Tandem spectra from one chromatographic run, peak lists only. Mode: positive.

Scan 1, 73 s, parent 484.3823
{"m_z": [88.0776,89.0621,133.0863,327.2008,389.3273,389.3461,397.1991,403.3567,413.3434,421.3680,431.3505,449.3610,467.3655,484.3830],
 "i": [14.7,6.4,6.4,11.5,6.3,7.3,10.5,39.8,22.9,19.1,52.5,50.6,89.5,100.0]}

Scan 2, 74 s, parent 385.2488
{"m_z": [59.0626,119.0811,119.0913,264.9724,265.1424,324.9631,367.3439,368.2534,385.2486],
 "i": [61.7,7.9,10.8,2.9,8.8,6.5,10.4,10.4,100.0]}

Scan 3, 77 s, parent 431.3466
{"m_z": [59.0631,116.9678,195.0355,237.0834,413.3025,413.3498,431.3481],
 "i": [75.8,1.9,6.8,11.2,1.4,1.0,100.0]}

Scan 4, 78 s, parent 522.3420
{"m_z": [60.0798,86.0963,100.1071,104.1110,125.0026,184.0727,185.0753,186.0788,462.2632,504.3251,522.3436],
 "i": [1.0,1.7,0.8,1.4,2.2,35.7,19.7,13.5,1.3,1.9,100.0]}

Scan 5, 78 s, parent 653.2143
{"m_z": [59.0635,104.1107,184.0708,653.2120],
 "i": [10.6,2.6,2.8,100.0]}

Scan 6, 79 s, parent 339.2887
{"m_z": [97.1063,98.9742,109.1052,114.9634,145.0939,158.9953,159.0073,219.0189,237.0279,247.2483,256.9607,256.9727,279.0305,339.2887],
 "i": [6.8,10.1,7.2,11.1,6.3,26.7,9.8,8.8,10.7,10.9,24.6,19.0,8.7,100.0]}

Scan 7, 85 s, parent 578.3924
{"m_z": [104.1082,184.0732,502.3303,520.3386,578.3915],
 "i": [1.8,10.7,6.0,100.0,10.1]}

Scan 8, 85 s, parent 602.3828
{"m_z": [104.1071,184.0736,479.1816,483.2534,502.3170,526.3245,540.2361,542.3177,544.3359,544.4226,602.3895],
 "i": [4.8,11.3,3.1,1.4,1.4,6.3,1.1,1.9,100.0,1.1,11.5]}

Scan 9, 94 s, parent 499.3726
{"m_z": [59.0641,124.9983,184.0734,185.0767,186.0769,187.0802,195.0340,373.9734,418.3701,421.1562,481.3265,482.3612],
 "i": [36.0,10.1,100.0,88.2,97.3,27.1,25.2,33.6,11.1,7.4,7.9,15.9]}

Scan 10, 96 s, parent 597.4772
{"m_z": [59.0627,104.1082,162.9511,240.1009,285.0180,420.1778,479.2581,483.2420,535.2910,535.3185,537.2967,553.2704,580.1687,597.4721],
 "i": [16.2,18.7,6.2,11.9,12.0,6.2,5.3,5.3,49.7,12.9,6.1,5.7,20.0,100.0]}

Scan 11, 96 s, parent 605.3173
{"m_z": [59.0622,134.0954,184.0736,217.0163,306.2522,317.1804,411.0460,545.2050,545.2658,546.3577,547.3599,587.4332,588.4153,605.3193],
 "i": [7.7,1.1,3.2,15.1,1.4,1.3,16.8,1.4,1.1,5.0,38.3,1.2,10.3,100.0]}

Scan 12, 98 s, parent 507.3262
{"m_z": [104.1079,184.0719,195.0327,421.2256,459.2455,462.2747,478.3242,496.3369,497.3314,498.3171,505.7144,507.3248],
 "i": [1.0,2.4,1.6,1.6,5.9,0.5,2.4,12.2,0.5,0.8,0.5,100.0]}

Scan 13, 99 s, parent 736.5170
{"m_z": [133.0862,261.2203,305.2464,496.3347,518.3121,542.3271,617.1576,618.1876,676.2714,676.3044,676.3190,678.4312,719.4871,736.5179],
 "i": [4.1,2.2,6.8,10.6,3.4,1.6,2.9,4.3,4.5,4.8,3.0,2.4,11.3,100.0]}

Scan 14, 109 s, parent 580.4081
{"m_z": [104.1089,184.0737,504.3430,522.3528,550.1589,580.4053],
 "i": [2.3,12.2,5.9,100.0,1.2,14.0]}

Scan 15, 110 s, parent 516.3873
{"m_z": [71.0899,89.0629,121.0705,133.0872,165.0928,177.1148,209.1114,221.1298,261.2126,261.2240,305.2502,359.2062,499.3622,516.3824],
 "i": [1.0,3.9,3.1,5.1,4.5,4.5,2.3,1.7,2.4,5.0,9.4,22.3,41.6,100.0]}

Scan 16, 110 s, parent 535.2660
{"m_z": [59.0648,195.0299,240.0903,255.1637,256.9568,256.9702,341.2632,341.2783,414.9375,414.9605,435.1733,475.1841,476.2291,535.2692],
 "i": [12.1,3.5,2.0,1.0,1.4,5.4,0.8,2.3,4.3,1.7,1.8,3.7,2.8,100.0]}

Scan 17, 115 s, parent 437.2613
{"m_z": [59.0628,195.0360,256.9673,319.1924,337.1993,377.1465,377.1683,377.2399,377.2589,377.2662,378.2296,378.2469,393.1634,437.2629],
 "i": [39.5,5.7,11.4,100.0,19.4,9.6,4.2,13.2,3.7,5.9,13.4,4.5,5.2,59.4]}

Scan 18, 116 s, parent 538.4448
{"m_z": [283.0555,347.3042,407.3183,439.2516,467.3859,476.1899,478.1863,480.3421,485.3979,497.2754,503.4039,521.1850,521.4180,532.3420],
 "i": [12.0,7.0,15.9,11.2,36.3,14.0,66.4,100.0,30.9,17.1,97.8,19.6,62.4,7.0]}

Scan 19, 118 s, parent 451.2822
{"m_z": [59.0624,100.1129,133.0892,195.0355,319.1845,319.2056,337.2068,347.2152,390.9789,407.2417,451.2826],
 "i": [48.2,1.1,1.8,3.2,6.3,0.9,2.9,4.9,15.2,3.6,100.0]}

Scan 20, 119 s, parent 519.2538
{"m_z": [104.1093,217.0177,239.0012,319.1878,325.2111,325.2885,389.3499,401.2105,459.1609,459.2358,460.2314,460.2516,478.1841,501.3892],
 "i": [4.1,80.0,78.5,5.7,100.0,6.3,4.2,9.9,4.5,12.4,3.8,39.3,6.5,10.6]}

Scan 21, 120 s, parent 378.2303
{"m_z": [59.0639,98.9779,149.0226,170.9917,256.9590,256.9805,257.9602,279.0939,319.1945,320.1914,337.1991,337.2093,338.2075,378.2324],
 "i": [3.2,2.3,1.1,2.4,4.8,3.7,4.8,10.0,100.0,7.4,2.5,11.4,2.5,28.5]}

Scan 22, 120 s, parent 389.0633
{"m_z": [116.9680,134.9794,152.9907,195.0359,371.0520,389.0616],
 "i": [35.2,3.9,1.9,100.0,21.9,5.5]}

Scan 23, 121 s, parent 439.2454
{"m_z": [239.1575,240.1514,263.1284,266.2841,267.2838,319.1937,320.1993,335.1943,337.2037,379.2120,396.2528,421.2971,422.3529,439.2474],
 "i": [2.8,1.7,1.9,2.4,2.7,100.0,4.1,1.7,10.9,18.0,1.8,2.2,2.7,13.9]}

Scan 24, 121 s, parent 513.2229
{"m_z": [104.1108,184.0736,185.0760,186.0792,187.0819,195.0354,232.9827,250.9841,319.1909,319.2034,328.2003,495.3484,496.4067,513.2178],
 "i": [5.3,16.9,14.9,9.9,6.7,19.5,23.6,4.1,20.3,6.0,4.7,14.6,5.2,100.0]}

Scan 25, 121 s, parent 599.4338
{"m_z": [59.0629,184.0701,319.1941,337.2059,405.2011,435.1643,539.1936,541.2908,575.4105,581.4507,581.4814,599.4307],
 "i": [4.2,1.2,100.0,13.2,1.4,7.2,3.2,11.2,2.2,3.3,3.3,45.2]}

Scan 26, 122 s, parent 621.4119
{"m_z": [59.0597,177.1192,184.0816,195.0281,319.2039,324.9001,427.0152,517.1595,522.3705,559.1680,561.3260,561.3879,583.3701,603.0344],
 "i": [12.2,42.2,21.5,22.1,28.3,100.0,32.8,36.0,54.3,37.5,75.1,56.3,38.3,68.1]}

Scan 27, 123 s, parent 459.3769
{"m_z": [59.0630,165.0916,338.9762,400.2663,401.1952],
 "i": [100.0,5.1,10.9,7.9,11.8]}

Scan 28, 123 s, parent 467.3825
{"m_z": [59.0628,195.0399,273.2729,279.2278,280.2284,289.2314,396.3230,404.3594,407.1657,414.3380,431.3594,432.3545,450.3649,467.3859],
 "i": [29.8,3.8,3.4,7.9,5.7,3.5,5.4,63.0,5.5,24.6,5.6,42.7,30.9,100.0]}

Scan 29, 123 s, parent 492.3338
{"m_z": [86.0994,141.0199,147.0214,251.0445,307.1108,321.0195,363.1730,419.2045,419.2363,433.1587,457.3496,475.2020,475.2969,475.3771],
 "i": [8.1,4.9,3.7,28.5,40.7,9.2,100.0,6.3,72.2,12.5,19.8,25.7,89.5,25.1]}

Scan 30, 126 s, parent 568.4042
{"m_z": [59.0617,104.1080,184.0729,374.3058,492.3448,510.3513,533.4669,568.4020],
 "i": [1.8,3.0,15.2,3.5,4.5,100.0,1.2,9.7]}

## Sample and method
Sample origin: Homo sapiens
Study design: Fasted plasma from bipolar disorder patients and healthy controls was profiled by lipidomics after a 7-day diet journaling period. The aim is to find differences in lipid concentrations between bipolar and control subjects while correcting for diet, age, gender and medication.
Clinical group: bipolar disorder (type I)
Material: fasted plasma
Method: positive mode QTOF
Data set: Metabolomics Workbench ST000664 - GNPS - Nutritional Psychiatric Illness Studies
